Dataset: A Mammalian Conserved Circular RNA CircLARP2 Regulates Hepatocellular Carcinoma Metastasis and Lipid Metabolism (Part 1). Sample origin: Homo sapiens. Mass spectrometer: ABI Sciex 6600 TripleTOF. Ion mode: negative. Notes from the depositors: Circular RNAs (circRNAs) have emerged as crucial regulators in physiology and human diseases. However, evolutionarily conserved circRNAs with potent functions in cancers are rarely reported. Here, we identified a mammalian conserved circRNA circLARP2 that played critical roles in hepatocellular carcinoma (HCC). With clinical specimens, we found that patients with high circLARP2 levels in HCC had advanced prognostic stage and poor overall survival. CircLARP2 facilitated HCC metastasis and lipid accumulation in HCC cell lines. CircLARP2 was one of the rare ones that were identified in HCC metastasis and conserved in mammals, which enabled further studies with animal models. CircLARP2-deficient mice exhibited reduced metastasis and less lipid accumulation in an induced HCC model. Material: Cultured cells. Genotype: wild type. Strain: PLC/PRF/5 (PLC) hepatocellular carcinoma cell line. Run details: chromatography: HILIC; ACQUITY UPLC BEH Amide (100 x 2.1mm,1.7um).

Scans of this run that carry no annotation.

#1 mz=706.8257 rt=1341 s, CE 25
112.9853(189)
174.9565(130)
218.0473(102)
288.9360(81)
290.7410(70)
304.9147(999)
434.8753(764)
483.5649(67)
502.8703(112)
570.7814(128)

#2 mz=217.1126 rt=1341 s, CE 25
87.0077(101)
96.9593(774)
115.9199(63)
119.1036(53)
120.9538(85)
127.8700(223)
133.0175(163)
146.9608(296)
148.9489(248)
148.9579(175)
154.8985(55)
159.8602(236)
170.8828(365)
173.0501(76)
175.0651(999)
200.8810(67)
213.8917(166)
217.1125(211)

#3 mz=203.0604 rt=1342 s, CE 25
114.9381(42)
118.9657(108)
156.9991(54)
158.9975(47)
161.0130(999)
175.0653(33)
201.0450(27)
203.0604(261)

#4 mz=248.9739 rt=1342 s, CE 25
112.9849(811)
152.9171(32)
180.9111(872)
180.9734(22)
198.9219(69)
220.9051(34)
248.9740(999)

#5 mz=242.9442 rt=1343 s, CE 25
146.9608(262)
174.9559(999)

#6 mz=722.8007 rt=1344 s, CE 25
101.8883(215)
112.9850(602)
174.9556(448)
217.9321(343)
304.9150(999)
382.8757(357)
450.8639(341)

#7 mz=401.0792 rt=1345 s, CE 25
112.9851(714)
174.9561(315)
180.9739(146)
196.8852(157)
209.1207(149)
248.9029(548)
264.8754(297)
264.9384(411)
288.3368(141)
307.0238(173)
313.0997(305)
331.1104(999)
333.0082(136)
337.1115(138)
350.8717(150)
357.0897(764)

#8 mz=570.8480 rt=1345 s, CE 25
87.0881(27)
112.9846(35)
174.9560(343)
213.7969(127)
304.9149(999)
310.8706(51)
346.9395(30)
366.9002(34)
368.1533(30)
410.9805(31)
434.8750(329)
516.5634(29)

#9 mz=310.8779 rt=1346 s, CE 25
146.9609(23)
174.9559(999)
242.9442(147)
267.0302(24)
282.8775(93)

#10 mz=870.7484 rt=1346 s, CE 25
112.9848(924)
170.1251(599)
215.0880(999)
215.1089(521)
446.8438(612)

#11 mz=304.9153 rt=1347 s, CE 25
146.9608(164)
174.9559(999)
304.9148(37)

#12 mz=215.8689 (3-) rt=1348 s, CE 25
125.8727(999)
157.8628(975)
168.5576(82)
214.0864(132)

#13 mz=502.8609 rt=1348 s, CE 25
174.9561(494)
203.8419(26)
304.9150(999)
366.8996(41)
378.8704(30)
434.8735(112)

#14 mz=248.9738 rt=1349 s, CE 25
112.9849(846)
136.9322(22)
152.9175(29)
180.9109(829)
180.9732(24)
198.9226(80)
213.9720(27)
220.9075(31)
248.9740(999)

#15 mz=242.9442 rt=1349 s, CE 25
146.9608(261)
174.9559(999)

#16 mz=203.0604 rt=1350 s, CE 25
114.9375(51)
118.9656(98)
146.9609(27)
156.9989(48)
158.9968(57)
161.0129(999)
175.0648(21)
201.0448(23)
203.0604(245)

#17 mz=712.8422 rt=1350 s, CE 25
112.9849(177)
174.9556(188)
216.8941(74)
304.9146(999)
327.3270(77)
372.9027(231)
379.7805(62)
440.8320(229)
508.8214(141)

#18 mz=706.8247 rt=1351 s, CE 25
108.9862(77)
112.9854(219)
134.0199(79)
174.9562(165)
181.7825(75)
219.2762(74)
250.9211(82)
304.9149(999)
323.9610(76)
351.1180(79)
373.3269(79)
434.8744(768)
439.5092(74)
502.8705(102)
570.7928(104)
580.8247(74)
599.6623(77)

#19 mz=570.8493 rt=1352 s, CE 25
174.9562(296)
214.8696(25)
214.8894(45)
278.9146(35)
285.0994(27)
304.9151(999)
366.8975(40)
434.8739(350)

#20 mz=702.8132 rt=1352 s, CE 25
78.9343(255)
112.9855(988)
126.9331(296)
174.9564(429)
213.7692(880)
216.0786(263)
278.9164(709)
294.8867(541)
304.9161(999)
346.9071(310)
362.8860(349)
498.7895(302)
579.7220(383)
664.4552(302)
695.6290(356)

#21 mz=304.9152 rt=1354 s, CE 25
146.9609(161)
174.9560(999)
304.9154(36)

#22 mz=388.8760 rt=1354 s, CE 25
87.9865(57)
174.9558(999)
184.9497(75)
252.9122(146)
314.6887(63)
320.8838(74)

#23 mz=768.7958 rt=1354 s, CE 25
102.9560(343)
112.9849(501)
174.9562(664)
213.8188(999)
304.9161(824)
434.8754(820)
496.8546(243)
564.8365(478)
761.1113(298)

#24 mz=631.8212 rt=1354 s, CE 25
110.0818(413)
112.9849(999)
149.0205(467)
174.9566(520)
249.1505(486)
304.9162(870)

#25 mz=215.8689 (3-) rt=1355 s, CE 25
81.0418(53)
92.2423(57)
117.2867(68)
122.8931(63)
125.8727(999)
148.1435(54)
157.8626(975)
164.8264(57)
170.8705(66)
209.2079(67)
493.0701(79)

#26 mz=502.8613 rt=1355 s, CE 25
112.9853(28)
139.1388(23)
174.9560(528)
246.0096(25)
304.9152(999)
366.9002(38)
390.2402(27)
434.8734(129)
448.1264(29)

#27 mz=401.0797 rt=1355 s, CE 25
112.9847(536)
174.8116(150)
174.9559(375)
175.9866(130)
180.9719(142)
188.7872(157)
199.8100(133)
214.8537(303)
248.9022(574)
264.8735(224)
264.9365(428)
313.0992(449)
331.1116(999)
333.0037(221)
357.0908(687)

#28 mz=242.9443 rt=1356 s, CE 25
146.9608(259)
174.9559(999)

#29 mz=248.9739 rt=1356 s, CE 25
112.9850(736)
136.9318(16)
180.9106(624)
180.9731(26)
198.9222(54)
220.9064(21)
248.9741(999)

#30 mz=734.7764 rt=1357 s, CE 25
112.9851(999)
126.1036(243)
174.9564(525)
189.9116(294)
217.9336(327)
530.8137(266)

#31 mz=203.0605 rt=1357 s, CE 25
114.9376(45)
118.9656(97)
146.9607(23)
156.9990(44)
158.9971(44)
161.0129(999)
203.0603(233)

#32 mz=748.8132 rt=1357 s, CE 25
77.0683(164)
103.0585(145)
112.9850(424)
174.9556(316)
214.1128(316)
214.1338(355)
251.2222(146)
278.9146(271)
408.8751(999)
418.8929(168)
476.8622(579)
490.3700(179)
543.1074(196)

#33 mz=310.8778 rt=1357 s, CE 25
146.9607(29)
174.9560(999)
242.9442(161)
282.8775(81)

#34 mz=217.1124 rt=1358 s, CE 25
87.0077(126)
87.0419(73)
90.8665(46)
96.9592(399)
127.8697(266)
133.0177(152)
146.9607(354)
148.9487(192)
148.9569(205)
149.9680(59)
159.8595(208)
170.8830(276)
173.0495(109)
175.0651(999)
217.1118(161)

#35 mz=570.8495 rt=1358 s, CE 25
112.9846(55)
115.0711(30)
174.9559(354)
216.0213(58)
236.9379(36)
278.9156(43)
304.9155(999)
310.8703(38)
366.8951(45)
402.3318(31)
420.3624(32)
434.8748(422)

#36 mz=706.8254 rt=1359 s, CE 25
89.9601(84)
95.0806(72)
102.9565(101)
103.0071(73)
112.9853(288)
126.0251(77)
174.9564(274)
214.7493(160)
304.9148(979)
366.8963(107)
434.8733(999)
548.9645(83)
568.7435(86)
570.7891(91)

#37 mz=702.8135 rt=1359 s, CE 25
102.9560(519)
112.9849(999)
174.9566(544)
189.9307(339)
214.8995(322)
214.9229(659)
263.0861(306)
278.9147(649)
294.8868(577)
304.9141(975)
362.8815(366)
414.8889(430)
430.8705(366)

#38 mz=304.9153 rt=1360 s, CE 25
146.9608(176)
174.9560(999)
304.9154(37)

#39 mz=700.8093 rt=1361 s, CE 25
105.0706(120)
112.9853(315)
174.9566(282)
215.1301(228)
304.9153(999)
340.8136(115)
421.4720(124)
434.8746(414)
496.8619(171)
564.8342(233)

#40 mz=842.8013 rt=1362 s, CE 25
112.9849(416)
174.9564(443)
217.9396(496)
304.9160(920)
434.8754(999)
502.8667(391)
799.4507(449)

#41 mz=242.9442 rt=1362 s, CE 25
146.9608(260)
174.9560(999)

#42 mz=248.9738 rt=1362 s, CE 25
112.9849(700)
136.9326(15)
152.9174(26)
180.9107(620)
180.9729(20)
198.9219(47)
220.9090(23)
248.9741(999)

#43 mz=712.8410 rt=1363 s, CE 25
112.9854(258)
124.8489(65)
174.9561(192)
217.0085(72)
304.9150(999)
323.9305(78)
372.9052(117)
440.8307(72)
508.8203(201)
576.8036(68)

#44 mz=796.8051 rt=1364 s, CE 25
101.0155(349)
102.9560(430)
112.9852(971)
162.0650(420)
174.9569(492)
215.0901(369)
301.9360(424)
304.9149(999)

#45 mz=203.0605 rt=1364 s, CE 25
114.9385(45)
118.9656(97)
146.9621(23)
156.9995(35)
158.9971(52)
161.0130(999)
175.0648(24)
203.0605(239)

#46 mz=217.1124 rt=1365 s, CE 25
80.9162(52)
87.0081(94)
96.9593(351)
115.9201(44)
120.9619(68)
127.8702(202)
133.0177(135)
135.8676(44)
146.9610(287)
148.9478(107)
148.9578(147)
159.8593(245)
170.8842(172)
173.0496(75)
175.0650(999)
200.8822(51)
214.0181(139)
217.1114(238)

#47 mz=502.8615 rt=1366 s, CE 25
92.9819(25)
120.0757(27)
174.9558(486)
236.9382(38)
304.9152(999)
366.8994(45)
418.7271(29)
434.8737(115)
478.0730(29)

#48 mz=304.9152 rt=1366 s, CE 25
146.9608(169)
174.9559(999)
304.9152(40)

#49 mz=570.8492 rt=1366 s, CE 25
112.9843(35)
174.9561(360)
207.0146(33)
210.8956(31)
275.2544(31)
304.9153(999)
434.8746(399)
497.6882(39)
566.4447(37)

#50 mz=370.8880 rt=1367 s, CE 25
91.9489(108)
96.9910(102)
166.9242(999)
174.9555(522)
183.1789(106)
217.9514(123)
234.9143(206)
253.7599(109)
267.2377(118)
302.8452(214)
357.7500(107)

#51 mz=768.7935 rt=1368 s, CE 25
78.0026(170)
78.8974(141)
97.9525(144)
102.9566(162)
112.9849(338)
118.8396(169)
133.8819(142)
146.8840(146)
174.9559(322)
278.9168(190)
301.3632(138)
304.9151(999)
378.7339(147)
434.8726(361)
483.4412(189)
518.4860(188)
564.8303(391)

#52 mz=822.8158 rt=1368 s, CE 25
112.9851(736)
200.8793(323)
213.9047(999)
272.9180(350)
346.9056(469)
593.0419(421)

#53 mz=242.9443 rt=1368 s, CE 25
146.9608(270)
174.9560(999)

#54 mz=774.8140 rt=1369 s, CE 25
99.9645(123)
112.9843(300)
119.9386(133)
142.8658(148)
174.9564(322)
304.9153(914)
434.8736(999)
502.8641(188)
698.2103(169)

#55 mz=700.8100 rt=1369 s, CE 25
84.9260(101)
112.9853(405)
174.9565(294)
193.2378(112)
214.0932(247)
247.2051(134)
304.9148(999)
371.0518(119)
388.2136(138)
434.8752(458)
496.8535(114)
545.5124(108)
564.8344(288)
605.0109(121)

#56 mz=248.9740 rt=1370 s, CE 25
112.9850(707)
136.9318(16)
152.9174(18)
180.9104(515)
180.9731(21)
198.9207(34)
220.9084(14)
248.9740(999)

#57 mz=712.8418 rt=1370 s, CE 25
108.1025(58)
110.9328(66)
112.9848(211)
169.8070(69)
174.9563(197)
233.2354(58)
288.9360(64)
304.9156(999)
372.9025(175)
383.2823(66)
440.8303(190)
440.8925(87)
441.4486(71)
486.8505(76)
508.8223(136)

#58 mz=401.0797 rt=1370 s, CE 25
91.8958(188)
97.8955(179)
112.9850(935)
174.9569(223)
180.9736(243)
248.9034(572)
264.8762(274)
264.9410(451)
270.8819(184)
286.9550(233)
313.1004(405)
331.1101(999)
350.8795(265)
357.0909(614)

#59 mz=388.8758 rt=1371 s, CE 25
163.7367(69)
174.9560(999)
211.6851(84)
252.9105(134)
276.8974(111)

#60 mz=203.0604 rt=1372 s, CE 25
114.9380(57)
118.9654(92)
156.9990(36)
158.9975(48)
161.0130(999)
175.0647(20)
201.0441(25)
203.0603(234)

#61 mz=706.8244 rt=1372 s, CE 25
100.9491(62)
112.9845(220)
174.9558(244)
214.2496(177)
301.9445(107)
304.9147(999)
434.8749(806)
502.8688(83)
567.4745(70)
570.7855(126)

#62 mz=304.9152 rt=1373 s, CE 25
146.9608(176)
174.9559(999)
304.9149(37)

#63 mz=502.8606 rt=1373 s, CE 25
174.9559(520)
304.9152(999)
328.3548(28)
434.8722(125)
